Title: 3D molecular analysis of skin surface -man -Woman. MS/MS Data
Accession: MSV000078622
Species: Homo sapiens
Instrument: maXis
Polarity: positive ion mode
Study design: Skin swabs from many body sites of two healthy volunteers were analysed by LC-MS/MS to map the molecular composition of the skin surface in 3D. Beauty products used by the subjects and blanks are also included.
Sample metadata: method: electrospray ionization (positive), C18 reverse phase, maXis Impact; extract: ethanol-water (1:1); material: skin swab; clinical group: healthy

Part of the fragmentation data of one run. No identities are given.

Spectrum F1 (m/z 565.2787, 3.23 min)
123.047 : 6030
123.100 : 7127
167.170 : 6165
267.142 : 4932
283.149 : 5894
292.264 : 4797
293.136 : 5754
303.098 : 5343
309.189 : 5619
322.138 : 3975
323.146 : 5208
323.174 : 5483
325.145 : 7127
331.080 : 7538
337.108 : 4386
343.105 : 4797
365.149 : 10000
369.122 : 5754
383.200 : 4661
496.451 : 5894
514.818 : 3837
530.401 : 4797
537.664 : 4386
556.311 : 5483
562.152 : 4797
563.165 : 7263
563.198 : 9182
563.235 : 5343

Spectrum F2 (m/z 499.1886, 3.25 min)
94.968 : 1129
153.057 : 1814
172.806 : 645
181.052 : 2299
189.091 : 1854
198.069 : 3872
199.059 : 2500
267.158 : 887
287.806 : 1532
311.071 : 2419
314.863 : 968
315.269 : 363
325.095 : 1411
335.104 : 1532
342.976 : 1693
343.146 : 2057
344.970 : 1532
368.167 : 1008
400.284 : 1653
459.817 : 968
465.292 : 363
486.237 : 968
496.185 : 1693
496.247 : 1613
499.187 : 10000

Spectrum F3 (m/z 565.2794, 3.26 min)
178.020 : 1556
212.995 : 1829
220.068 : 1050
221.088 : 1829
237.014 : 1907
239.066 : 1713
270.185 : 1635
278.921 : 1713
302.152 : 1439
307.078 : 1401
321.124 : 1401
323.142 : 2140
342.984 : 1245
365.065 : 1168
365.132 : 2101
366.141 : 1790
373.125 : 1206
399.138 : 1517
406.159 : 1556
431.219 : 1829
502.161 : 1245
505.145 : 1206
507.716 : 1089
563.126 : 1907
563.162 : 2529
563.192 : 2373
563.221 : 1401
565.281 : 10000

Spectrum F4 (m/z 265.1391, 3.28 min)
102.045 : 2094
116.055 : 2140
147.074 : 1488
147.159 : 977
147.930 : 465
157.070 : 2372
157.145 : 1814
165.161 : 1953
171.107 : 1721
187.068 : 2047
205.085 : 3953
205.116 : 1814
207.098 : 3582
209.112 : 1024
217.080 : 2976
244.867 : 2140
247.090 : 1860
249.111 : 10000
249.162 : 2559
263.123 : 1628
265.142 : 4558

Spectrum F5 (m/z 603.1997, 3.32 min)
113.071 : 5127
126.032 : 4485
138.031 : 5254
153.043 : 4614
237.100 : 4868
273.108 : 4358
283.028 : 4485
321.877 : 4868
339.095 : 6665
339.179 : 4102
340.221 : 4868
365.137 : 5127
375.108 : 7178
402.138 : 5513
405.193 : 6152
457.174 : 4102
473.177 : 6025
481.238 : 4741
487.146 : 5640
531.575 : 4741
539.312 : 4614
558.693 : 5640
567.800 : 10000
569.100 : 4485
574.579 : 4102
579.034 : 4229
587.341 : 5254
595.301 : 5767

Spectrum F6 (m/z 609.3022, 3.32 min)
149.065 : 1170
223.227 : 1011
267.156 : 1676
297.095 : 931
307.144 : 958
339.014 : 1277
365.136 : 1729
366.144 : 1091
367.201 : 1037
374.965 : 1064
379.003 : 1304
389.196 : 958
417.135 : 1223
437.145 : 1064
438.170 : 1277
447.152 : 1037
479.118 : 1223
481.085 : 1197
490.389 : 984
491.108 : 1197
498.728 : 1329
521.641 : 1144
546.212 : 1277
555.395 : 1462
600.328 : 1197
605.396 : 1223
606.235 : 1223
609.310 : 10000

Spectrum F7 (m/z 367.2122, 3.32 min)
138.071 : 2465
158.109 : 1754
228.946 : 1801
235.100 : 1801
243.210 : 2322
274.043 : 2322
301.139 : 711
304.138 : 2180
313.142 : 1422
331.177 : 1707
347.057 : 2939
364.001 : 900
365.131 : 10000
365.184 : 1801
365.266 : 1516

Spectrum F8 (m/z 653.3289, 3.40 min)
100.114 : 1054
163.073 : 997
188.159 : 1510
229.123 : 883
274.039 : 940
279.117 : 1225
289.162 : 769
307.151 : 1025
309.163 : 1482
313.099 : 1054
325.094 : 1054
325.967 : 940
337.103 : 969
343.108 : 1054
353.142 : 1054
367.197 : 883
396.066 : 1054
530.748 : 1025
540.153 : 1225
548.223 : 769
553.029 : 1054
606.145 : 1425
632.349 : 798
643.534 : 1225
644.342 : 2023
649.369 : 940
651.206 : 656
653.334 : 10000

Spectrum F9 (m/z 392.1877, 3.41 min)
105.065 : 1590
136.060 : 4242
149.024 : 3333
159.114 : 2424
160.065 : 2424
167.026 : 4316
172.056 : 2121
178.089 : 3788
210.109 : 3030
219.109 : 1969
221.123 : 3106
227.151 : 3409
242.140 : 6513
260.116 : 3864
260.151 : 10000
261.163 : 2651
268.069 : 3864
307.133 : 2878
329.173 : 3635
335.884 : 1969
347.164 : 1288
351.066 : 1439
360.171 : 3635
376.195 : 2196
381.121 : 2424
390.127 : 2348
390.280 : 1894

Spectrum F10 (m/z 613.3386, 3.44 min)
129.102 : 2537
166.979 : 2761
175.069 : 2986
209.060 : 3059
222.763 : 2164
233.084 : 2986
255.014 : 2686
267.170 : 2462
282.164 : 3208
283.038 : 3508
301.066 : 2761
340.040 : 3508
345.117 : 2686
349.196 : 2313
351.211 : 2837
352.189 : 3806
367.212 : 3806
369.229 : 3208
379.166 : 2388
389.113 : 2015
393.159 : 2837
401.072 : 3806
427.079 : 3059
478.246 : 2239
525.041 : 2388
564.971 : 2986
611.822 : 4478
613.340 : 10000

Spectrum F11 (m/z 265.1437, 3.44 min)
86.119 : 5180
94.879 : 7859
95.087 : 8753
109.095 : 6788
114.135 : 4823
115.056 : 7325
117.074 : 4106
119.087 : 5714
131.000 : 5894
132.054 : 6788
145.063 : 7145
159.082 : 3749
171.068 : 10000
191.111 : 5714
205.088 : 9646
205.119 : 7498
214.030 : 2500
215.974 : 3035
217.081 : 8392
231.137 : 6251
241.088 : 9466
247.199 : 7325
248.183 : 5180
249.107 : 6965
263.116 : 8392

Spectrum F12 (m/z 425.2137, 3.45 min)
167.064 : 2957
181.047 : 2534
224.134 : 2534
282.094 : 3733
284.140 : 2888
313.187 : 2324
317.850 : 1620
343.141 : 1057
347.187 : 2465
360.677 : 2957
361.169 : 3591
373.251 : 2676
380.364 : 3311
385.232 : 2042
386.010 : 2113
386.209 : 916
400.387 : 1620
407.210 : 2605
407.379 : 3169
409.148 : 2465
421.904 : 2042
423.143 : 1549
423.202 : 5352
423.233 : 775
425.209 : 10000

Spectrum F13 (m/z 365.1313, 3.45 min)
137.062 : 2162
149.092 : 1390
153.087 : 1544
163.074 : 1660
181.052 : 1197
189.099 : 1506
203.105 : 1583
237.048 : 1274
267.141 : 1197
272.109 : 1506
279.124 : 2008
293.060 : 2240
294.114 : 2355
295.145 : 1390
307.186 : 1428
308.334 : 2124
309.198 : 618
327.156 : 1544
335.165 : 1506
341.050 : 1004
342.147 : 1583
347.142 : 1042
347.858 : 1853
362.691 : 1312
363.127 : 1312
363.161 : 1583
365.135 : 10000

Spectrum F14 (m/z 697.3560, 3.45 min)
217.013 : 2981
249.115 : 1854
266.036 : 2915
339.993 : 3975
343.093 : 2318
351.174 : 2450
358.074 : 2119
369.225 : 2119
409.213 : 3311
410.200 : 2847
435.050 : 2252
435.195 : 2053
453.245 : 3179
521.154 : 2715
529.117 : 2053
541.069 : 3511
555.380 : 1987
570.168 : 2781
591.305 : 3047
595.052 : 5298
623.029 : 2715
625.640 : 1987
650.028 : 1920
654.232 : 2252
666.034 : 2384
688.890 : 2517
695.251 : 3047
697.357 : 10000

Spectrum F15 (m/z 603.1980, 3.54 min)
95.019 : 399
199.039 : 665
247.062 : 1020
253.083 : 1198
259.093 : 975
265.105 : 754
268.160 : 842
290.978 : 820
301.115 : 1086
336.117 : 865
363.135 : 377
367.117 : 975
415.226 : 1396
443.225 : 887
445.453 : 865
454.747 : 1219
486.899 : 998
496.024 : 754
497.599 : 488
539.187 : 732
539.279 : 687
549.318 : 532
553.941 : 510
561.160 : 643
587.874 : 953
601.103 : 710
601.279 : 643
603.202 : 10000

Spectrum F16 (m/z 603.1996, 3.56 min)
95.046 : 7320
123.042 : 7855
125.002 : 6429
167.070 : 6607
173.057 : 6429
180.092 : 8389
192.028 : 7142
248.861 : 9644
265.151 : 6964
295.129 : 6429
297.112 : 9822
307.123 : 6251
309.094 : 9109
316.996 : 6785
343.109 : 8033
353.034 : 10000
358.146 : 8931
365.125 : 7855
367.220 : 9465
368.228 : 6964
428.912 : 7142
452.771 : 8033
519.153 : 9822
542.803 : 6429
572.205 : 8567
600.201 : 7855
600.313 : 7320
600.694 : 6607

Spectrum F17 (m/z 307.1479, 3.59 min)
105.067 : 8397
110.983 : 8755
142.900 : 6611
152.062 : 8397
189.031 : 7323
193.238 : 4821
200.062 : 10000
208.206 : 6965
215.156 : 3930
222.054 : 5358
227.130 : 6611
229.075 : 7860
231.001 : 7323
237.876 : 5895
241.117 : 9821
262.229 : 8397
276.219 : 1429
289.243 : 6611
305.121 : 7144
305.158 : 9642

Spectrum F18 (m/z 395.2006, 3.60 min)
101.949 : 1107
105.071 : 1183
143.109 : 1488
186.085 : 1375
209.147 : 1183
213.048 : 1450
217.111 : 1335
219.092 : 1375
219.183 : 1488
221.132 : 1755
236.136 : 1755
244.133 : 1527
249.062 : 1718
260.087 : 1603
281.080 : 1221
318.291 : 1565
319.112 : 1603
335.174 : 1832
343.009 : 1450
350.094 : 1870
360.191 : 1488
369.103 : 2175
374.014 : 1145
377.150 : 1260
377.192 : 1145
393.109 : 1298
393.189 : 4084
395.204 : 10000

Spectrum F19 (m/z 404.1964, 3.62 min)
89.994 : 4336
129.023 : 7964
157.013 : 4160
159.077 : 3098
181.063 : 3716
193.086 : 4690
213.097 : 3982
233.081 : 4248
251.079 : 3806
263.152 : 3098
274.116 : 3894
275.019 : 3274
285.165 : 3540
299.095 : 3274
302.097 : 3362
306.176 : 3982
327.097 : 3362
329.192 : 5220
345.203 : 3628
356.111 : 5664
360.965 : 3452
361.210 : 4424
382.118 : 3186
388.058 : 3098
393.709 : 3982
401.185 : 3098
402.170 : 3452
404.195 : 10000

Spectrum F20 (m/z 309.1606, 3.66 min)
91.959 : 3840
107.049 : 4285
134.068 : 4019
135.066 : 3481
149.014 : 3125
167.144 : 3928
194.846 : 2678
201.122 : 4910
214.036 : 3840
215.030 : 3035
215.063 : 3572
219.115 : 4910
230.149 : 3394
236.234 : 5537
242.860 : 3035
266.069 : 5444
269.022 : 2053
275.138 : 1161
275.198 : 4822
286.067 : 4553
287.118 : 5269
288.107 : 5444
291.108 : 2856
293.064 : 3215
294.322 : 2053
307.110 : 1339
307.151 : 10000

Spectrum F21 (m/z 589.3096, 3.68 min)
177.119 : 3538
220.162 : 3198
222.068 : 2993
249.150 : 2993
303.084 : 3674
305.118 : 2925
307.148 : 2449
337.108 : 2449
351.177 : 3809
423.390 : 3469
439.091 : 2585
440.957 : 3401
441.100 : 2449
451.252 : 2517
476.938 : 4490
477.656 : 2380
483.275 : 3538
484.339 : 3198
509.111 : 2993
518.341 : 3198
524.773 : 2380
530.162 : 2856
540.066 : 2856
542.288 : 2585
586.312 : 2654
586.832 : 3198
587.643 : 3606
589.314 : 10000

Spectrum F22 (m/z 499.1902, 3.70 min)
100.964 : 1465
111.044 : 1381
139.031 : 1099
162.976 : 1381
179.932 : 1240
182.047 : 1127
213.076 : 1267
215.062 : 1267
217.011 : 1155
229.033 : 1324
235.127 : 1493
253.957 : 1267
271.089 : 1183
291.159 : 1155
314.100 : 1099
364.084 : 1267
410.019 : 1633
410.182 : 1887
410.809 : 1212
432.174 : 1295
445.264 : 1549
461.166 : 1437
469.681 : 1240
474.255 : 2620
478.247 : 1127
485.351 : 1183
497.133 : 1127
499.193 : 10000

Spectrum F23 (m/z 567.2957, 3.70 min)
133.100 : 6255
178.057 : 6390
181.087 : 5695
182.053 : 6670
225.098 : 4865
251.133 : 6115
252.175 : 7920
315.121 : 5280
337.113 : 5140
343.099 : 6670
376.060 : 5835
379.139 : 5000
492.290 : 5280
514.086 : 5140
519.171 : 7225
528.130 : 5835
537.474 : 5695
545.324 : 6530
550.575 : 7365
552.332 : 7640
556.259 : 5140
556.313 : 10000
564.317 : 7225
564.832 : 5420
565.143 : 6810
565.278 : 9869
565.295 : 5560
565.311 : 5420

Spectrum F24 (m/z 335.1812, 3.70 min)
81.921 : 540
135.008 : 1081
141.092 : 4956
145.085 : 4956
157.100 : 1892
164.929 : 1711
206.987 : 3875
235.167 : 3064
239.124 : 3064
256.833 : 4143
260.225 : 3694
273.088 : 3694
318.934 : 2974
333.126 : 2612
333.172 : 3333
335.180 : 10000

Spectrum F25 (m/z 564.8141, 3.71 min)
173.081 : 5444
182.053 : 3481
185.095 : 4822
203.072 : 3125
247.240 : 3303
264.950 : 3125
272.106 : 3303
307.130 : 3928
316.681 : 4197
329.177 : 3215
343.101 : 3572
356.126 : 3572
365.080 : 3840
365.145 : 4285
401.152 : 3303
417.480 : 3303
454.225 : 3840
459.249 : 4019
467.165 : 3035
479.676 : 3660
512.282 : 3660
516.580 : 4197
542.571 : 3394
547.287 : 3303
556.327 : 5000
557.301 : 3394
563.199 : 3394
564.809 : 10000

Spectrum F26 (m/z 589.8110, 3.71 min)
91.055 : 3567
169.051 : 3333
181.865 : 2712
267.115 : 2559
275.072 : 2480
281.176 : 3333
307.158 : 3101
307.225 : 2559
317.074 : 2637
416.074 : 3643
436.206 : 2869
441.112 : 3643
443.087 : 2637
455.083 : 2869
479.419 : 4187
485.044 : 3257
496.193 : 3643
506.174 : 3022
519.652 : 3179
520.160 : 2712
541.969 : 3567
542.673 : 2712
554.031 : 5195
568.991 : 3643
583.804 : 2559
586.278 : 3411
586.829 : 3877
589.814 : 10000

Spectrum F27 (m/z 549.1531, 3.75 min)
144.108 : 2666
185.079 : 2000
187.061 : 2380
234.082 : 1857
267.168 : 2428
289.050 : 1285
302.163 : 1476
303.032 : 2000
311.109 : 2476
336.198 : 2190
337.102 : 1285
338.106 : 1857
340.239 : 1190
353.210 : 1523
363.170 : 1381
365.128 : 2000
366.142 : 2238
378.233 : 1523
407.167 : 1238
445.302 : 1619
454.120 : 1809
493.692 : 1952
505.185 : 1143
512.202 : 1333
527.513 : 2142
546.282 : 2285
547.241 : 1476
549.159 : 10000

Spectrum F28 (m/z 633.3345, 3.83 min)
100.057 : 2227
113.064 : 1313
133.086 : 1642
243.033 : 1497
293.170 : 1788
294.155 : 1606
295.197 : 1642
322.184 : 1277
338.110 : 1350
342.033 : 1862
351.197 : 1715
363.215 : 1898
391.044 : 1642
452.260 : 1241
453.217 : 1642
492.101 : 2043
547.190 : 2227
553.629 : 1497
579.432 : 1715
579.925 : 1678
602.344 : 1497
622.375 : 1788
630.240 : 1313
630.305 : 1497
631.346 : 1678
631.382 : 2080
631.469 : 1423
633.342 : 10000

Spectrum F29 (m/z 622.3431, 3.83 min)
97.067 : 4744
137.172 : 8203
233.087 : 9360
241.154 : 9102
266.141 : 4744
277.146 : 7310
345.154 : 5771
367.037 : 4744
367.114 : 5771
375.027 : 5513
433.119 : 5898
443.075 : 7051
457.179 : 5259
507.003 : 6025
513.297 : 4744
521.146 : 5640
532.057 : 5386
569.961 : 6665
570.250 : 6152
579.077 : 5127
599.232 : 4871
609.723 : 6152
614.826 : 6665
618.325 : 5386
619.850 : 7822
620.261 : 6152
620.359 : 10000
622.339 : 7563

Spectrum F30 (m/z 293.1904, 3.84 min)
111.098 : 1687
135.117 : 1813
170.119 : 2500
183.148 : 3250
189.223 : 3000
193.155 : 2250
194.083 : 3000
206.979 : 2812
211.126 : 6626
211.783 : 687
212.107 : 2250
229.992 : 3438
230.106 : 5376
253.175 : 2749
256.008 : 2000
257.111 : 1813
276.146 : 1813
277.338 : 812
279.689 : 6748
280.189 : 3250
282.125 : 2438
282.744 : 1000
291.251 : 1937
293.193 : 10000

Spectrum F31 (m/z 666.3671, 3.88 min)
133.079 : 3274
185.057 : 3628
295.221 : 4778
311.209 : 3628
323.185 : 3984
324.216 : 3452
338.091 : 3984
339.120 : 3009
343.090 : 3363
353.195 : 4514
367.216 : 3009
381.180 : 4603
393.203 : 3717
407.190 : 3452
441.133 : 3541
491.116 : 3363
492.153 : 3806
513.206 : 3009
519.661 : 3363
521.154 : 3363
525.288 : 3187
534.773 : 4425
535.077 : 5754
630.224 : 3187
662.137 : 3541
663.898 : 10000
664.203 : 4338
664.368 : 5135

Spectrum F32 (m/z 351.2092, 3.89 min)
84.021 : 1324
155.041 : 2374
188.140 : 1187
191.075 : 1278
192.080 : 1873
217.143 : 1873
220.901 : 274
235.094 : 1689
241.132 : 1963
255.097 : 2192
257.877 : 959
262.016 : 1918
270.791 : 2238
277.119 : 2283
289.147 : 2283
293.138 : 2192
296.121 : 1598
305.065 : 2283
311.214 : 1553
315.184 : 1826
317.109 : 1461
333.295 : 1050
334.103 : 1370
349.151 : 1598
349.189 : 1644
349.215 : 1689
351.213 : 10000

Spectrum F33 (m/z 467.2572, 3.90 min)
147.067 : 4814
166.055 : 4353
179.001 : 3889
209.115 : 2871
209.967 : 4722
263.132 : 3240
271.098 : 3057
280.109 : 3147
287.145 : 3611
291.087 : 3425
292.842 : 7593
295.146 : 4536
309.997 : 3147
311.994 : 3611
365.186 : 4167
373.044 : 4167
392.138 : 3982
394.139 : 4075
408.219 : 3425
409.656 : 4722
421.168 : 4629
422.170 : 3518
442.178 : 3425
449.262 : 3796
453.267 : 4260
459.244 : 3796
465.244 : 5557
467.259 : 10000

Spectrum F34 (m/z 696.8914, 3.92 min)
167.948 : 5519
308.104 : 5072
319.019 : 6563
338.211 : 7014
339.105 : 6861
350.130 : 5967
351.226 : 6265
371.216 : 5668
381.234 : 7462
389.160 : 7014
397.191 : 5818
406.122 : 5221
475.205 : 5370
485.153 : 7014
639.703 : 6265
640.387 : 4923
652.695 : 6563
670.227 : 6116
674.588 : 5221
678.704 : 10000
680.230 : 5818
688.916 : 8058
693.201 : 6116
693.395 : 4923
694.166 : 5370
694.218 : 6116
694.437 : 6265
695.383 : 9702

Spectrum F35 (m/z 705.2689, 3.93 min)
140.044 : 2705
149.055 : 2294
155.066 : 2825
181.049 : 10000
182.048 : 2471
187.036 : 2412
199.064 : 2059
306.140 : 2177
311.200 : 2177
313.096 : 2883
331.115 : 2118
343.100 : 3940
344.105 : 2294
346.105 : 2825
365.132 : 3293
367.209 : 2235
371.228 : 2118
395.250 : 2235
411.192 : 2354
418.668 : 2177
431.318 : 2235
464.986 : 3472
469.189 : 3293
473.203 : 2354
553.202 : 2412
654.380 : 4177
657.173 : 2354
695.378 : 2177

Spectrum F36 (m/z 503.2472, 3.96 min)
194.097 : 2640
219.094 : 2720
225.098 : 3681
251.123 : 4241
256.138 : 4322
265.151 : 3280
291.121 : 3280
320.147 : 2961
323.174 : 2480
337.220 : 3120
349.200 : 2801
357.122 : 2480
365.129 : 3602
369.225 : 3440
455.120 : 2241
467.818 : 4322
473.713 : 4322
483.151 : 2480
486.201 : 2801
495.731 : 2560
495.936 : 3762
496.303 : 4560
500.248 : 2241
500.836 : 2241
500.952 : 4322
501.210 : 2480
501.273 : 5921
501.599 : 10000

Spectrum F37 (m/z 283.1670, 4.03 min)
107.050 : 10000
108.859 : 1616
121.070 : 2323
133.067 : 1919
133.104 : 2424
139.108 : 1818
169.051 : 2474
184.086 : 1465
184.140 : 3132
189.061 : 1515
189.128 : 2374
191.168 : 1262
195.853 : 303
226.887 : 1616
247.121 : 1666
265.167 : 2424

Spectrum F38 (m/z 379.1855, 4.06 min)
101.022 : 3650
129.005 : 3920
131.071 : 4732
131.089 : 7841
152.069 : 6217
165.074 : 5544
177.089 : 5138
193.053 : 4732
208.014 : 4054
267.151 : 4866
274.781 : 2433
291.138 : 8515
296.189 : 6761
313.194 : 3784
315.184 : 2975
321.138 : 5949
331.162 : 5272
341.128 : 5272
349.162 : 6895
361.188 : 6761
362.208 : 5272
373.106 : 10000
377.198 : 4732
377.242 : 5138

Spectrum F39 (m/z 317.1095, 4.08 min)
81.945 : 2888
83.017 : 3037
121.079 : 3186
149.063 : 2444
150.058 : 2742
176.024 : 2593
182.994 : 3333
183.099 : 2520
184.094 : 2666
185.041 : 3555
205.119 : 2222
216.961 : 3333
231.062 : 3110
239.115 : 2815
249.034 : 2371
251.088 : 3555
257.075 : 3704
259.062 : 4148
262.049 : 3481
275.069 : 2148
275.102 : 2444
281.199 : 2888
291.038 : 2666
299.229 : 2371
306.050 : 3704
315.110 : 2371
315.167 : 2371
317.113 : 10000

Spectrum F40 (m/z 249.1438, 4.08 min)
111.115 : 2252
158.966 : 3423
165.046 : 3875
205.162 : 3965
211.768 : 3064
220.984 : 5137
229.075 : 3423
249.148 : 10000

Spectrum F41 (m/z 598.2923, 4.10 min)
124.998 : 4092
133.047 : 2216
170.080 : 2615
184.075 : 4602
185.046 : 2615
198.080 : 2216
239.127 : 2216
251.133 : 2842
266.095 : 2500
266.173 : 2329
301.101 : 2556
307.172 : 2556
337.169 : 2500
349.180 : 2556
400.105 : 3181
426.080 : 2842
454.208 : 2671
457.476 : 2273
504.670 : 2898
531.212 : 3296
589.193 : 2783
593.282 : 2556
595.058 : 3010
595.340 : 2783
595.845 : 2443
595.961 : 2898
596.195 : 2329
598.296 : 10000

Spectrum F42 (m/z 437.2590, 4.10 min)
106.059 : 3552
151.081 : 3289
208.781 : 2434
212.113 : 2434
232.131 : 2764
244.995 : 2764
247.143 : 3093
262.058 : 2698
266.114 : 2500
268.154 : 3157
279.127 : 3486
294.152 : 2764
301.208 : 2368
315.071 : 2961
322.162 : 2500
376.945 : 2368
380.667 : 3486
381.134 : 2500
391.201 : 2830
399.261 : 2368
420.246 : 3354
423.164 : 3027
425.230 : 2566
427.170 : 2896
433.118 : 2830
435.170 : 4211
435.236 : 10000
437.258 : 9673

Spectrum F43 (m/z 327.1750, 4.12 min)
94.999 : 689
99.085 : 705
105.071 : 705
109.104 : 673
111.113 : 689
117.071 : 833
132.112 : 897
135.075 : 689
160.945 : 689
170.987 : 657
177.097 : 721
214.019 : 801
219.139 : 833
223.057 : 769
231.092 : 609
236.971 : 657
245.004 : 769
247.778 : 705
263.058 : 881
267.261 : 1170
277.891 : 801
285.279 : 994
287.276 : 705
291.193 : 673
294.906 : 930
309.174 : 753
325.190 : 673
327.177 : 10000

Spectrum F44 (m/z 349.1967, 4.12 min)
124.984 : 3110
150.932 : 4119
155.852 : 2605
158.959 : 3445
193.123 : 2942
217.113 : 1344
219.118 : 3782
223.167 : 3696
251.129 : 3362
283.199 : 1848
284.906 : 2437
319.150 : 2269
349.198 : 10000

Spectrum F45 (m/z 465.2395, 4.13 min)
188.110 : 2452
189.039 : 2452
189.077 : 2705
195.060 : 2390
222.089 : 2957
225.053 : 2830
225.086 : 2766
267.154 : 2264
274.109 : 2893
276.146 : 2957
279.812 : 2957
295.149 : 2264
309.163 : 2766
319.129 : 2766
326.183 : 3020
347.109 : 2578
350.935 : 2893
353.187 : 2327
354.186 : 3523
363.218 : 2327
393.238 : 2327
405.204 : 2264
409.136 : 2390
459.257 : 3020
463.184 : 3459
463.231 : 4717
463.273 : 6040
465.234 : 10000

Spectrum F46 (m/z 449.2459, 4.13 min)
149.053 : 5923
183.056 : 5791
184.089 : 6055
239.059 : 5396
267.109 : 6577
293.138 : 6841
297.177 : 5396
315.166 : 4473
316.978 : 4473
324.187 : 7104
336.219 : 5132
349.211 : 4473
350.175 : 4736
366.141 : 6055
375.076 : 5132
383.188 : 6313
388.901 : 4473
397.223 : 4868
418.900 : 4473
428.153 : 5000
429.183 : 5264
431.243 : 6973
432.149 : 5791
433.229 : 5000
447.198 : 10000
447.279 : 4604
447.745 : 5527
449.252 : 9604

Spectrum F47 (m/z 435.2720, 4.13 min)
76.046 : 5396
102.069 : 7463
184.094 : 6665
216.091 : 7144
265.105 : 5713
265.141 : 5239
280.109 : 5239
295.183 : 5396
298.090 : 7303
300.214 : 5556
318.177 : 6665
320.877 : 5713
321.169 : 6665
335.140 : 6665
348.980 : 6824
354.216 : 7463
356.066 : 5396
360.148 : 5396
371.205 : 6824
403.152 : 6192
403.224 : 6192
408.955 : 5556
416.183 : 7777
417.215 : 6351
428.520 : 10000
432.103 : 7463
433.184 : 5556
433.221 : 8888

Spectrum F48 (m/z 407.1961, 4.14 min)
104.062 : 4615
123.046 : 4744
145.980 : 4104
183.209 : 5387
198.029 : 7051
206.947 : 4104
236.166 : 3846
240.029 : 5770
242.744 : 5258
251.126 : 5640
264.153 : 4744
296.196 : 5640
306.112 : 7051
317.102 : 4230
320.040 : 5770
333.248 : 4744
341.032 : 6157
349.163 : 4744
362.089 : 4104
366.194 : 3846
389.184 : 3975
389.250 : 3975
391.260 : 4489
404.331 : 4744
405.152 : 4873
405.184 : 8079
405.215 : 10000
405.252 : 5511

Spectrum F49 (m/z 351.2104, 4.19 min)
84.879 : 726
86.984 : 806
96.087 : 927
98.972 : 766
107.047 : 806
111.079 : 968
123.042 : 1089
141.088 : 806
150.039 : 988
199.174 : 625
227.127 : 665
234.146 : 625
254.097 : 665
264.999 : 685
267.155 : 746
268.112 : 927
275.164 : 625
281.136 : 806
293.214 : 826
315.213 : 746
318.202 : 625
325.838 : 625
331.195 : 625
335.162 : 726
337.992 : 726
343.101 : 786
349.197 : 2339
351.214 : 10000

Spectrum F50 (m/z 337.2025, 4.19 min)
137.097 : 6724
139.041 : 5573
217.075 : 4754
219.098 : 5082
224.126 : 6396
243.176 : 2623
253.137 : 10000
276.914 : 5573
277.242 : 7215
280.863 : 5410
283.098 : 4427
285.044 : 8690
289.792 : 8034
301.098 : 4099
303.056 : 8853
310.018 : 3935
318.248 : 2623
319.272 : 5741
321.166 : 5082
327.144 : 6560
335.049 : 2459
335.173 : 6560
335.206 : 5246

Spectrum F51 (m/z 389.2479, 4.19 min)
121.026 : 3970
132.100 : 2290
149.019 : 3511
178.060 : 2290
181.093 : 2290
205.130 : 2595
231.086 : 2749
242.987 : 2825
249.103 : 3281
253.181 : 3359
281.941 : 2749
293.057 : 2671
307.064 : 3054
309.111 : 3281
319.201 : 3589
327.201 : 2825
331.119 : 2976
348.104 : 2443
368.239 : 2671
371.153 : 2749
372.130 : 2595
373.244 : 2520
373.991 : 3816
375.196 : 2443
378.109 : 3054
387.174 : 2900
387.212 : 2976
389.247 : 10000
